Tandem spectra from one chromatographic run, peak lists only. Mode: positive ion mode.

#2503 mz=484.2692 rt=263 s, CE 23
mz_values: [89.060, 100.039, 157.971, 182.978, 247.206, 316.085, 467.356]
intensity_values: [100, 85, 91, 87, 78, 86, 81]

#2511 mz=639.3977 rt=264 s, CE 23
mz_values: [184.073, 466.690, 557.427, 571.261, 624.757]
intensity_values: [100, 45, 41, 47, 49]

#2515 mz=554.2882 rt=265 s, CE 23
mz_values: [62.995, 105.858, 148.146, 278.322, 413.268, 495.247, 511.236, 521.383, 527.854]
intensity_values: [7, 6, 6, 8, 100, 6, 8, 7, 6]

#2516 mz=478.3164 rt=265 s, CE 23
mz_values: [52.297, 57.727, 64.386, 72.689, 85.760, 183.720, 279.181, 337.274]
intensity_values: [67, 88, 61, 75, 71, 72, 70, 100]

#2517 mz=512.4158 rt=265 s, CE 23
mz_values: [64.079, 104.107, 117.031, 184.073, 204.029, 332.837, 383.151, 410.954, 470.237, 495.359]
intensity_values: [4, 14, 5, 100, 4, 4, 4, 4, 7, 9]

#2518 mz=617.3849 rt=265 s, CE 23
mz_values: [307.173, 464.860, 559.751]
intensity_values: [93, 100, 99]

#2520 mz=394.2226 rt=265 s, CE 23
mz_values: [94.995, 286.690, 340.230, 391.838]
intensity_values: [93, 83, 87, 100]

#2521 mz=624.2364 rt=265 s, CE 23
mz_values: [68.964, 159.098, 184.073, 295.103, 308.084, 534.432]
intensity_values: [12, 12, 100, 18, 13, 14]

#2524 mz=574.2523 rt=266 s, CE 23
mz_values: [87.873, 167.981, 183.012, 184.073, 327.169, 463.221, 528.246, 574.251]
intensity_values: [3, 4, 3, 5, 3, 11, 12, 100]

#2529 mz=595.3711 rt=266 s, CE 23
mz_values: [136.030, 150.177, 176.165, 184.073, 227.280, 265.142, 459.129, 520.399, 595.379]
intensity_values: [16, 15, 17, 100, 17, 16, 16, 19, 69]

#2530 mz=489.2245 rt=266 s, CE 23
mz_values: [53.683, 71.636, 99.556, 134.582, 141.305, 274.155, 349.274, 354.019]
intensity_values: [21, 20, 20, 24, 19, 20, 100, 22]

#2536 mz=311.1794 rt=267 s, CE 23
mz_values: [107.089, 114.965, 161.096, 173.190, 222.825, 231.199]
intensity_values: [72, 76, 100, 78, 81, 74]

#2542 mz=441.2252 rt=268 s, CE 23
mz_values: [65.072, 78.997, 93.128, 100.105, 121.002, 281.731, 409.815, 441.224]
intensity_values: [2, 2, 2, 2, 2, 3, 2, 100]

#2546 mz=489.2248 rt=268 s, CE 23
mz_values: [77.917, 131.869, 181.857, 347.014, 418.995, 446.234, 489.225]
intensity_values: [3, 3, 3, 3, 6, 3, 100]

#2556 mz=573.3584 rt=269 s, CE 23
mz_values: [184.073, 242.966, 246.197, 438.144]
intensity_values: [100, 18, 18, 27]

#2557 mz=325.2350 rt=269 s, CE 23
mz_values: [61.043, 66.032, 98.970, 125.155, 272.144, 298.160, 325.235]
intensity_values: [2, 3, 2, 3, 3, 3, 100]

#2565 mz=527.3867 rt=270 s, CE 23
mz_values: [84.102, 104.100, 164.009, 184.073, 192.237, 386.277, 387.290, 484.250, 510.405, 527.385]
intensity_values: [4, 4, 4, 100, 4, 12, 19, 10, 5, 16]

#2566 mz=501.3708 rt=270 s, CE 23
mz_values: [59.965, 61.960, 102.126, 104.107, 109.870, 148.041, 184.073, 286.731, 388.134, 459.250, 469.467, 483.356, 501.370]
intensity_values: [16, 13, 13, 61, 13, 16, 100, 12, 13, 33, 14, 21, 75]

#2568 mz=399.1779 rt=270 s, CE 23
mz_values: [69.946, 134.118, 164.949, 186.908, 199.073, 230.244, 296.295, 299.161, 309.278, 399.178]
intensity_values: [1, 3, 1, 1, 2, 1, 26, 2, 2, 100]

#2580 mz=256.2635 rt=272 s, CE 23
mz_values: [256.263]
intensity_values: [100]

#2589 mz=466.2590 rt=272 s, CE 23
mz_values: [75.079, 280.845, 325.273]
intensity_values: [51, 50, 100]

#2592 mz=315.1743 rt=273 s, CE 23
mz_values: [175.918, 204.187, 248.735]
intensity_values: [69, 74, 100]

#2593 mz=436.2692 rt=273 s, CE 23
mz_values: [53.909, 67.988, 84.888, 166.937, 182.060, 182.864, 287.869, 288.057, 324.328]
intensity_values: [78, 95, 91, 91, 83, 100, 83, 83, 90]

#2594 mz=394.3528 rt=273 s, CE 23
mz_values: [156.842, 185.891, 205.821, 234.283]
intensity_values: [100, 91, 90, 88]

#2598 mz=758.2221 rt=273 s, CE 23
mz_values: [80.948, 107.967, 147.834, 149.045, 167.056, 184.073, 221.084, 223.038, 225.042, 239.095, 281.051, 295.104, 299.062, 341.019, 355.070, 359.028, 415.036, 429.053, 429.088, 434.663, 503.107, 519.259]
intensity_values: [9, 5, 4, 7, 6, 9, 13, 4, 10, 17, 32, 11, 100, 11, 44, 30, 43, 5, 66, 4, 52, 5]

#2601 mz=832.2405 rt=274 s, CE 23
mz_values: [192.880, 221.084, 239.096, 247.194, 281.051, 295.104, 299.062, 355.070, 359.029, 415.036, 429.087, 503.109]
intensity_values: [6, 8, 11, 6, 10, 8, 30, 100, 13, 11, 17, 7]

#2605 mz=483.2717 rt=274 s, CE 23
mz_values: [58.928, 89.060, 202.066, 234.143, 467.356]
intensity_values: [41, 100, 74, 53, 98]

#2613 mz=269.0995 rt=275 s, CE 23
mz_values: [269.099]
intensity_values: [100]

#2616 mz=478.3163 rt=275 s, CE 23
mz_values: [82.882, 94.101, 172.053, 363.844]
intensity_values: [89, 83, 100, 88]

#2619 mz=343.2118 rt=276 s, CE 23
mz_values: [52.007, 124.993, 199.876, 212.990, 245.311, 280.752]
intensity_values: [94, 83, 100, 97, 87, 82]

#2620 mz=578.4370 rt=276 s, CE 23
mz_values: [154.845, 164.009, 252.941, 437.264, 535.244, 551.152, 563.353]
intensity_values: [25, 34, 29, 35, 100, 29, 24]

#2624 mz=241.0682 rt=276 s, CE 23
mz_values: [70.102, 213.217, 241.068]
intensity_values: [47, 52, 100]

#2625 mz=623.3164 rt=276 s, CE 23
mz_values: [69.074, 123.986, 156.026, 184.073, 185.077, 255.985, 283.019, 350.274, 409.776, 443.253, 545.607, 623.316]
intensity_values: [3, 3, 3, 36, 5, 2, 10, 2, 3, 23, 3, 100]

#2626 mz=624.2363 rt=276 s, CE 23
mz_values: [80.027, 164.120, 184.073, 444.257, 520.012, 520.960]
intensity_values: [8, 9, 100, 15, 8, 8]

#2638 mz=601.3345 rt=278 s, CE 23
mz_values: [82.058, 104.872, 111.054, 184.073, 537.243]
intensity_values: [77, 86, 93, 100, 85]

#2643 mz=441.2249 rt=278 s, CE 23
mz_values: [55.004, 99.902, 266.965, 441.224]
intensity_values: [2, 2, 2, 100]

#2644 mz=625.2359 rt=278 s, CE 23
mz_values: [109.044, 117.982, 118.859, 136.887, 172.956, 184.073, 251.059, 369.125, 545.910]
intensity_values: [12, 14, 11, 14, 11, 100, 13, 11, 12]

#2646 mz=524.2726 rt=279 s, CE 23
mz_values: [167.980, 180.014, 184.073, 185.077, 186.077, 463.220, 481.232, 506.352, 524.272]
intensity_values: [2, 2, 74, 8, 3, 3, 7, 2, 100]

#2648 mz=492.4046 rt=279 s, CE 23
mz_values: [112.100, 128.116, 184.073, 220.834, 252.192, 351.290, 400.913, 486.159]
intensity_values: [58, 51, 100, 64, 56, 69, 56, 65]

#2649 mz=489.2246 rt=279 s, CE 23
mz_values: [68.907, 96.109, 97.046, 119.900, 150.096, 157.086, 184.967, 213.838, 414.035, 418.994, 489.225]
intensity_values: [3, 3, 3, 3, 3, 3, 3, 3, 4, 4, 100]

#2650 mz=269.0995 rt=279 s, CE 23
mz_values: [55.220, 76.818, 90.846, 93.153, 103.416, 104.003, 114.758, 223.611]
intensity_values: [100, 84, 87, 85, 84, 81, 86, 86]

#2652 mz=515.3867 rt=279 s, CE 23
mz_values: [184.073, 333.928, 497.375, 515.386]
intensity_values: [100, 2, 3, 16]

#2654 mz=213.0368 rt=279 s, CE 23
mz_values: [49.066, 142.968, 156.141]
intensity_values: [100, 91, 87]

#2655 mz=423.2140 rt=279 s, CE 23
mz_values: [50.216, 57.228, 61.155, 81.546, 90.787, 92.682, 94.667, 101.755, 102.781, 115.534, 133.012, 241.966, 273.565, 423.214]
intensity_values: [3, 3, 3, 3, 3, 3, 3, 3, 3, 3, 3, 4, 3, 100]

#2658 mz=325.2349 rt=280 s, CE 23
mz_values: [53.902, 67.093, 73.895, 325.235]
intensity_values: [2, 2, 3, 100]

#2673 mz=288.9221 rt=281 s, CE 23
mz_values: [220.935, 245.031]
intensity_values: [100, 30]

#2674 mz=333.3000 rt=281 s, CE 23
mz_values: [290.042, 323.348]
intensity_values: [86, 100]

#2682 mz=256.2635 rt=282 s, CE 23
mz_values: [256.263]
intensity_values: [100]

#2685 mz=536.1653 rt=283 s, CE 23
mz_values: [79.055, 82.922, 93.064, 149.045, 158.980, 170.832, 184.073, 186.780, 217.030, 281.051, 284.200, 299.062, 415.037, 493.306, 503.107]
intensity_values: [21, 23, 22, 23, 21, 20, 51, 22, 19, 42, 22, 100, 39, 26, 61]

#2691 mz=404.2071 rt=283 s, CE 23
mz_values: [68.013, 71.075, 123.093, 129.017, 402.272]
intensity_values: [86, 87, 94, 98, 100]

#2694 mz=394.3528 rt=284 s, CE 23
mz_values: [66.942, 129.962, 135.116, 316.360, 394.347]
intensity_values: [37, 34, 36, 35, 100]

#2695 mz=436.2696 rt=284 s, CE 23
mz_values: [70.086, 187.929, 255.769, 290.092, 307.312, 375.125]
intensity_values: [100, 98, 95, 98, 100, 92]

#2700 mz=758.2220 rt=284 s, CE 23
mz_values: [107.882, 149.045, 167.056, 184.074, 221.085, 225.043, 239.095, 281.051, 295.105, 299.062, 313.116, 341.019, 344.979, 355.070, 359.029, 415.036, 429.089, 475.004, 503.107, 745.373]
intensity_values: [5, 9, 15, 6, 11, 7, 20, 30, 6, 100, 6, 7, 6, 52, 38, 48, 64, 7, 54, 4]

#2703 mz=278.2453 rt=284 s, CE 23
mz_values: [107.850, 133.835, 203.231, 278.246]
intensity_values: [12, 9, 9, 100]

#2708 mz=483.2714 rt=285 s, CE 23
mz_values: [62.906, 100.023, 154.839, 195.798, 195.926, 200.907, 202.791, 241.020, 268.331]
intensity_values: [86, 89, 91, 95, 98, 100, 91, 91, 100]

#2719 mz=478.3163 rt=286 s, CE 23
mz_values: [73.980, 195.050, 271.878, 333.196]
intensity_values: [78, 77, 86, 100]

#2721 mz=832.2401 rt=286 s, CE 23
mz_values: [104.991, 106.050, 140.094, 218.093, 221.084, 239.096, 241.901, 281.051, 299.062, 328.373, 355.070, 359.029, 360.932, 415.037, 429.090, 460.338, 503.109, 531.337]
intensity_values: [7, 8, 6, 7, 11, 21, 6, 12, 31, 6, 100, 7, 6, 10, 16, 7, 10, 7]

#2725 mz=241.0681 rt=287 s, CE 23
mz_values: [75.072, 145.976, 146.970, 241.068]
intensity_values: [40, 57, 43, 100]

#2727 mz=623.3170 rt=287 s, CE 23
mz_values: [114.098, 164.028, 184.073, 265.008, 283.019, 304.688, 341.306, 352.718, 385.411, 443.254, 554.625, 605.305, 623.316]
intensity_values: [4, 3, 38, 4, 11, 3, 4, 3, 3, 22, 3, 6, 100]

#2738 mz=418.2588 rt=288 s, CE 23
mz_values: [76.995, 89.939, 106.049, 250.232, 354.113]
intensity_values: [100, 82, 87, 79, 78]

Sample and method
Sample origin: Homo sapiens
Instrument: Thermo Orbitrap Exploris 240
This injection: material: cultured fibroblast cells; strain: HFF-hTERT fibroblasts; time: 48 hours post infection; treatment: mock infection; infection status: Uninfected
Dataset: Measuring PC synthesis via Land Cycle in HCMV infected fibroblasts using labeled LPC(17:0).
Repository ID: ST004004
